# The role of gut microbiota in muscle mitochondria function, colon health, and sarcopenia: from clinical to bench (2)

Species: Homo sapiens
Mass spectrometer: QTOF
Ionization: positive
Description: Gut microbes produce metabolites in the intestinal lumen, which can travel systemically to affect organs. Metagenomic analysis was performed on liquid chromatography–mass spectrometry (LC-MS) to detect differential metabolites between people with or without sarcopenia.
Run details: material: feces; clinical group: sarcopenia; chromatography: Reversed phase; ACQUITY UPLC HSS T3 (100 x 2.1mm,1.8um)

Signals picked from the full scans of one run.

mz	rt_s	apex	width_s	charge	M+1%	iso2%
358.331	618	7.8e2	3	-	-	-
519.403	618	6.8e2	4	-	-	-
95.085	618	3.6e2	3	-	-	-
595.347	618	2.5e2	3	-	-	-
223.169	618	2.5e2	4	-	-	-
399.251	619	4.6e2	2	-	-	-
431.352	620	1.1e3	3	-	-	-
429.329	620	5.0e2	7	-	-	-
448.354	620	4.8e2	2	-	-	-
81.070	620	3.6e2	7	-	-	-
377.267	621	1.1e3	4	-	-	-
280.264	621	1.0e3	3	-	-	-
441.297	621	9.8e2	4	-	-	-
469.330	621	5.3e2	3	-	-	-
228.129	621	4.0e2	6	-	-	-
385.292	621	3.6e2	4	-	-	-
345.204	621	3.3e2	2	-	-	-
336.325	621	3.5e2	2	-	-	-
463.302	622	5.0e2	6	-	-	-
421.291	623	8.4e2	4	-	-	-
458.346	623	5.3e2	6	-	-	-
443.273	623	4.7e2	5	-	-	-
859.530	623	4.2e2	2	-	-	-
425.342	623	3.5e2	3	-	-	-
95.085	623	2.4e2	3	-	-	-
300.290	624	1.2e3	3	-	-	-
426.273	624	1.1e3	3	-	-	-
493.388	624	6.8e2	18	-	-	-
511.397	624	3.8e2	3	-	-	-
600.416	625	6.3e2	17	1	55	-
519.403	625	5.2e2	12	-	-	-
463.341	625	4.3e2	12	-	-	-
631.454	625	2.6e2	3	-	-	-
538.386	625	6.5e2	10	-	-	-
507.365	625	4.9e2	13	-	-	-
605.437	625	3.6e2	8	-	-	-
529.349	625	3.2e2	6	-	-	-
513.354	625	3.0e2	7	-	-	-
511.338	625	2.7e2	5	-	-	-
491.372	626	3.4e2	4	-	-	-
509.382	626	4.0e2	7	-	-	-
499.339	626	3.5e2	3	-	-	-
558.384	626	2.6e2	3	-	-	-
531.365	627	1.8e3	6	1	27	-
303.268	627	4.0e2	6	-	-	-
560.399	627	3.4e2	2	-	-	-
475.340	627	3.1e2	4	-	-	-
487.339	628	3.4e2	6	-	-	-
503.333	628	3.0e2	2	-	-	-
428.300	629	7.4e2	3	-	-	-
392.313	629	7.2e2	4	-	-	-
433.256	629	6.0e2	2	-	-	-
370.331	630	9.0e2	3	-	-	-
746.560	630	4.8e2	9	-	-	-
511.398	630	4.5e2	4	-	-	-
424.363	630	4.3e2	22	-	-	-
463.341	630	3.5e2	7	-	-	-
535.395	630	3.3e2	10	-	-	-
491.372	630	2.8e2	5	-	-	-
352.321	630	1.9e3	3	1	26	-
377.266	630	3.0e2	4	-	-	-
631.453	630	2.9e2	6	-	-	-
185.115	631	1.2e3	13	-	-	-
87.044	631	7.6e2	16	-	-	-
622.335	631	4.0e2	2	-	-	-
618.427	632	1.4e3	4	-	-	-
381.300	632	1.2e3	8	-	-	-
463.301	633	3.6e2	2	-	-	-
81.070	633	2.8e2	4	-	-	-
702.534	633	9.7e2	9	1	38	-
427.304	633	3.9e2	2	-	-	-
475.341	633	2.8e2	3	-	-	-
560.398	633	2.8e2	3	-	-	-
399.250	634	5.6e2	4	-	-	-
377.268	634	5.1e2	3	-	-	-
521.419	634	8.9e2	11	1	39	-
313.274	634	5.3e2	4	-	-	-
561.411	635	7.8e2	13	-	-	-
130.159	635	6.1e2	19	-	-	-
295.263	635	4.9e2	3	-	-	-
658.508	636	1.8e3	9	1	39	-
694.140	636	2.6e2	5	-	-	-
571.460	637	1.2e3	9	-	-	-
615.486	637	9.4e2	10	-	-	-
374.303	637	6.2e2	4	-	-	-
663.461	637	4.6e2	10	-	-	-
275.237	637	1.7e3	9	-	-	-
427.356	637	8.5e2	11	-	-	-
401.266	638	4.4e2	3	-	-	-
445.367	639	1.8e3	9	1	39	-
428.361	639	3.6e2	7	-	-	-
617.420	639	2.9e2	5	-	-	-
531.384	639	1.3e3	9	-	-	-
326.305	639	9.8e2	4	-	-	-
363.289	639	4.1e2	3	-	-	-
575.412	640	8.1e2	10	-	-	-
597.306	640	4.4e2	2	-	-	-
158.964	640	3.0e2	11	-	-	-
528.435	640	3.0e2	6	-	-	-
393.261	641	9.3e2	4	-	-	-
488.363	641	6.0e2	7	-	-	-
283.175	641	4.0e2	8	-	-	-
353.269	641	5.0e2	3	-	-	-
602.432	641	4.9e2	3	-	-	-
293.248	641	4.2e2	3	-	-	-
513.355	641	3.2e2	2	-	-	-
532.387	642	3.7e2	8	-	-	-
399.308	643	1.3e3	8	-	-	-
239.148	643	4.6e2	10	-	-	-
151.096	643	3.9e2	7	-	-	-
377.326	643	6.2e2	6	-	-	-
89.060	643	3.8e2	4	-	-	-
355.281	644	6.1e2	7	-	-	-
350.326	644	5.7e2	7	-	-	-
195.122	644	4.9e2	9	-	-	-
539.389	645	9.6e2	17	-	-	-
560.368	645	6.5e2	14	-	-	-
459.346	645	6.4e2	9	-	-	-
439.382	645	9.6e2	9	-	-	-
444.338	645	7.1e2	9	-	-	-
403.279	646	8.5e2	4	-	-	-
303.264	646	4.1e2	2	-	-	-
779.541	646	5.4e2	7	-	-	-
389.266	647	4.8e2	2	-	-	-
107.967	647	3.2e2	5	-	-	-
349.272	647	3.1e2	2	-	-	-
367.284	647	6.5e2	4	-	-	-
660.292	648	4.0e2	6	-	-	-
417.300	648	1.1e3	3	1	34	-
702.534	648	2.8e2	3	-	-	-
372.347	649	6.2e2	2	-	-	-
365.305	649	3.1e2	2	-	-	-
299.293	650	5.6e2	3	-	-	-
219.211	650	3.1e2	6	-	-	-
385.293	650	3.1e2	6	-	-	-
551.263	651	1.7e3	3	1	25	-
550.257	651	8.2e2	3	-	-	-
417.240	651	8.1e2	7	-	-	-
361.273	651	1.5e3	5	1	24	-
319.263	651	1.3e3	5	-	-	-
521.418	651	5.0e2	5	-	-	-
320.266	651	4.9e2	5	-	-	-
366.337	651	3.5e2	2	-	-	-
435.289	653	6.6e2	4	-	-	-
616.410	653	4.8e2	3	1	62	-
615.403	654	4.3e2	4	-	-	-
181.123	654	3.8e2	2	-	-	-
107.967	654	3.0e2	5	-	-	-
227.125	654	9.6e2	7	-	-	-
185.115	654	7.3e2	6	-	-	-
87.044	655	5.7e2	7	-	-	-
399.308	655	4.9e2	9	-	-	-
424.363	655	3.4e2	11	-	-	-
618.427	656	4.8e2	5	-	-	-
279.232	656	3.9e2	9	-	-	-
439.382	656	3.2e2	7	-	-	-
529.889	656	3.1e2	10	-	-	-
350.327	656	2.8e2	2	-	-	-
339.289	656	1.3e3	4	1	30	-
531.273	656	1.1e3	3	-	-	-
548.300	656	5.9e2	3	-	-	-
239.149	657	2.7e2	4	-	-	-
297.278	657	3.0e2	2	-	-	-
615.484	658	2.5e2	2	-	-	-
521.419	658	3.1e2	6	-	-	-
575.466	658	3.0e2	4	-	-	-
540.441	659	2.5e2	2	-	-	-
654.331	659	1.4e3	3	-	-	-
637.304	659	6.4e2	2	-	-	-
427.357	659	5.0e2	10	-	-	-
659.286	659	4.7e2	2	-	-	-
419.277	660	6.6e2	4	-	-	-
429.333	660	3.5e2	9	-	-	-
663.455	661	3.4e2	12	-	-	-
561.411	661	8.1e2	12	1	35	-
386.363	662	7.8e2	3	-	-	-
535.395	662	3.8e2	7	-	-	-
618.428	662	2.5e2	4	-	-	-
599.408	662	1.8e3	3	-	-	-
435.289	662	9.3e2	4	1	34	-
679.416	662	5.4e2	3	-	-	-
615.403	662	5.2e2	5	-	-	-
616.409	663	5.2e2	5	-	-	-
519.366	663	4.0e2	3	-	-	-
548.240	663	3.8e2	2	-	-	-
716.550	663	3.8e2	6	-	-	-
549.329	664	6.1e2	3	-	-	-
365.305	664	1.3e3	4	-	-	-
567.296	664	1.3e3	4	1	35	-
531.387	664	2.9e2	4	-	-	-
535.302	666	7.4e2	3	-	-	-
629.502	666	3.4e2	4	-	-	-
441.261	666	2.7e2	2	-	-	-
513.320	667	6.1e2	3	-	-	-
672.524	667	5.7e2	15	-	-	-
633.455	667	3.7e2	5	-	-	-
499.339	667	3.1e2	4	-	-	-
535.397	667	2.7e2	3	-	-	-
394.294	667	9.7e2	3	-	-	-
304.272	667	5.3e2	8	-	-	-
459.346	667	3.9e2	4	-	-	-
158.964	667	3.3e2	36	-	-	-
399.250	668	5.8e2	3	-	-	-
469.292	668	3.6e2	2	-	-	-
435.289	668	4.5e2	4	-	-	-
323.295	669	6.4e2	4	-	-	-
419.256	669	5.4e2	7	-	-	-
386.362	669	3.2e2	2	-	-	-
545.401	669	8.4e2	5	-	-	-
589.429	669	6.1e2	8	-	-	-
531.388	669	2.9e2	5	-	-	-
321.279	670	7.3e2	4	-	-	-
181.122	670	5.4e2	4	-	-	-
398.326	670	1.1e3	8	1	33	-
417.299	670	8.6e2	8	-	-	-
501.376	671	9.0e2	11	-	-	-
584.472	671	1.8e3	7	-	-	-
452.394	672	2.0e3	10	-	-	-
628.498	672	1.0e3	6	1	32	-
497.423	672	6.0e2	10	-	-	-
398.362	672	5.3e2	3	-	-	-
339.289	672	4.3e2	2	-	-	-
408.368	672	1.2e3	11	-	-	-
380.352	672	1.0e3	3	-	-	-
364.342	672	3.6e2	10	-	-	-
151.096	672	3.2e2	4	-	-	-
585.475	673	5.1e2	8	-	-	-
551.263	673	4.8e2	3	-	-	-
569.275	674	1.1e3	4	1	38	-
549.249	674	7.9e2	3	1	44	-
512.415	674	3.6e2	40	-	-	-
369.297	674	2.6e2	4	-	-	-
195.122	674	4.2e2	11	-	-	-
409.371	674	3.6e2	9	-	-	-
239.149	674	3.6e2	8	-	-	-
394.353	675	4.7e2	22	-	-	-
424.362	675	3.3e2	5	-	-	-
615.403	676	3.2e2	4	-	-	-
575.466	676	2.9e2	3	-	-	-
468.388	676	3.5e2	22	-	-	-
295.263	677	7.1e2	4	-	-	-
355.283	677	6.1e2	4	-	-	-
453.397	677	5.3e2	11	-	-	-
457.350	678	1.3e3	12	1	27	-
413.323	678	8.0e2	12	-	-	-
391.342	679	2.5e2	2	-	-	-
694.138	679	2.2e2	4	-	-	-
441.299	680	3.7e2	5	-	-	-
469.328	681	1.5e3	8	1	27	-
335.256	681	1.2e3	3	-	-	-
330.300	681	5.0e2	2	-	-	-
429.333	681	3.5e2	5	-	-	-
281.247	681	3.3e2	3	-	-	-
600.467	681	3.1e2	9	-	-	-
313.274	681	1.2e3	3	-	-	-
107.966	681	3.5e2	5	-	-	-
565.280	682	1.1e3	4	1	42	-
430.316	682	3.2e2	2	-	-	-
443.338	682	4.6e2	41	-	-	-
227.126	683	1.1e3	13	-	-	-
304.272	683	3.5e2	7	-	-	-
350.341	684	5.1e2	12	-	-	-
400.378	684	3.7e2	2	-	-	-
301.252	685	7.2e2	4	-	-	-
361.274	685	5.3e2	3	-	-	-
487.359	685	2.6e2	2	-	-	-
381.300	686	5.8e2	3	-	-	-
321.279	687	4.0e2	3	-	-	-
592.267	688	1.3e3	3	-	-	-
328.321	688	5.4e2	4	-	-	-
547.397	689	2.9e2	2	-	-	-
600.465	690	3.1e2	5	-	-	-
421.291	691	3.1e2	3	-	-	-
400.378	692	8.7e2	3	-	-	-
165.090	692	7.2e2	3	-	-	-
370.295	693	8.6e2	3	-	-	-
442.352	693	6.0e2	5	-	-	-
425.305	693	4.2e2	6	-	-	-
353.269	693	3.9e2	2	-	-	-
621.268	693	3.5e2	2	-	-	-
417.334	694	3.6e2	4	-	-	-
438.321	694	3.0e2	2	-	-	-
394.363	695	4.1e2	3	-	-	-
455.314	695	1.2e3	7	1	39	-
415.320	695	1.1e3	14	1	34	-
457.339	695	4.4e2	3	-	-	-
412.378	696	3.5e2	2	-	-	-
468.388	696	3.2e2	13	-	-	-
547.396	697	3.5e2	7	-	-	-
341.305	697	1.4e3	4	1	24	-
381.297	697	4.3e2	5	-	-	-
447.307	698	1.6e3	6	1	25	-
107.967	698	3.2e2	6	-	-	-
407.314	698	3.1e2	4	-	-	-
461.286	698	2.5e2	3	-	-	-
379.282	700	6.3e2	5	-	-	-
663.453	700	5.4e2	29	-	-	-
396.310	702	3.5e2	2	-	-	-
401.266	702	3.4e2	3	-	-	-
547.396	703	2.8e2	2	-	-	-
461.267	704	3.6e2	3	-	-	-
279.232	704	2.5e2	4	-	-	-
303.268	705	1.2e3	4	-	-	-
107.967	705	3.3e2	6	-	-	-
429.333	705	4.4e2	4	-	-	-
431.352	706	3.9e2	6	-	-	-
664.456	706	2.5e2	3	-	-	-
459.346	707	9.9e2	4	1	34	-
405.297	708	1.3e3	4	1	27	-
593.274	709	3.0e2	2	-	-	-
453.333	710	3.3e2	7	-	-	-
158.964	714	3.7e2	14	-	-	-
429.335	716	8.0e2	9	-	-	-
431.351	717	3.6e2	2	-	-	-
468.387	717	3.1e2	6	-	-	-
87.044	718	3.8e2	6	-	-	-
615.459	721	4.0e2	14	-	-	-
529.889	722	1.1e3	5	1	39	-
570.916	723	6.8e2	4	-	-	-
130.159	723	5.2e2	8	-	-	-
575.423	723	3.3e2	8	-	-	-
399.308	723	3.2e2	3	-	-	-
469.328	724	1.1e3	11	1	36	-
443.334	724	4.3e2	10	-	-	-
229.140	724	4.0e2	3	-	-	-
531.386	724	3.1e2	2	-	-	-
107.967	724	1.5e3	3	-	-	-
80.948	724	9.6e2	3	-	-	-
487.359	724	4.5e2	13	-	-	-
445.292	724	3.3e2	3	-	-	-
457.350	724	3.3e2	8	-	-	-
271.973	725	6.3e2	2	-	-	-
202.969	726	1.5e3	2	-	-	-
419.255	726	4.3e2	2	-	-	-
502.972	728	9.3e2	1	-	-	-
278.955	728	8.9e2	2	-	-	-
403.281	728	8.2e2	2	-	-	-
82.998	728	1.3e3	2	-	-	-
457.283	728	7.3e2	4	-	-	-
141.040	728	6.0e2	2	-	-	-
436.944	728	5.6e2	3	-	-	-
398.976	729	2.0e3	2	-	-	-
282.014	729	1.1e3	3	-	-	-
556.964	729	1.0e3	3	-	-	-
578.958	729	8.4e2	7	-	-	-
354.941	729	8.2e2	9	-	-	-
342.960	729	4.4e2	9	-	-	-
736.945	729	3.4e2	4	-	-	-
418.946	729	8.7e2	4	-	-	-
102.969	729	7.2e2	7	-	-	-
512.929	729	5.0e2	4	-	-	-
532.926	729	3.3e2	4	-	-	-
500.948	729	2.9e2	2	-	-	-
730.930	730	1.5e3	3	-	-	-
654.944	730	1.5e3	4	-	-	-
315.006	730	1.3e3	5	-	-	-
187.064	730	9.1e2	6	-	-	-
590.915	730	7.1e2	3	-	-	-
812.932	730	4.5e2	3	-	-	-
345.053	730	3.8e2	5	-	-	-
200.023	730	3.3e2	5	-	-	-
555.249	730	3.0e2	3	-	-	-
455.979	730	2.9e2	2	-	-	-
260.957	730	1.6e3	5	-	-	-
432.926	730	1.4e3	4	-	-	-
276.932	730	1.2e3	5	-	-	-
175.028	730	7.5e2	8	-	-	-
514.928	730	3.6e2	6	-	-	-
748.902	730	3.1e2	2	-	-	-
278.931	730	2.8e2	2	-	-	-
317.959	730	2.7e2	3	-	-	-
158.997	731	1.4e3	13	-	-	-
315.963	731	7.7e2	5	-	-	-
199.001	731	7.7e2	7	-	-	-
434.922	731	5.8e2	4	-	-	-
358.936	731	3.0e2	4	-	-	-
333.016	731	2.8e2	3	-	-	-
261.101	731	2.8e2	3	-	-	-
374.938	731	6.0e2	11	-	-	-
159.970	732	1.4e3	8	-	-	-
98.961	732	9.7e2	9	-	-	-
356.940	732	7.5e2	8	-	-	-
456.941	733	3.5e2	9	-	-	-
216.950	733	3.4e2	9	-	-	-
502.972	734	3.5e2	7	-	-	-
381.297	734	5.1e2	11	-	-	-
278.955	736	5.1e2	9	-	-	-
344.984	737	7.2e2	10	-	-	-
130.159	738	3.1e2	16	-	-	-
104.993	740	1.2e3	11	-	-	-
74.932	744	6.2e2	4	-	-	-
115.957	744	4.9e2	4	-	-	-
80.948	745	5.3e2	15	-	-	-
163.133	746	1.4e3	14	-	-	-
89.060	746	6.2e2	16	-	-	-
87.044	747	7.6e2	18	-	-	-
205.143	747	3.7e2	10	-	-	-
338.967	749	5.1e2	6	-	-	-
86.061	749	4.0e2	18	-	-	-
256.964	749	1.8e3	10	-	-	-
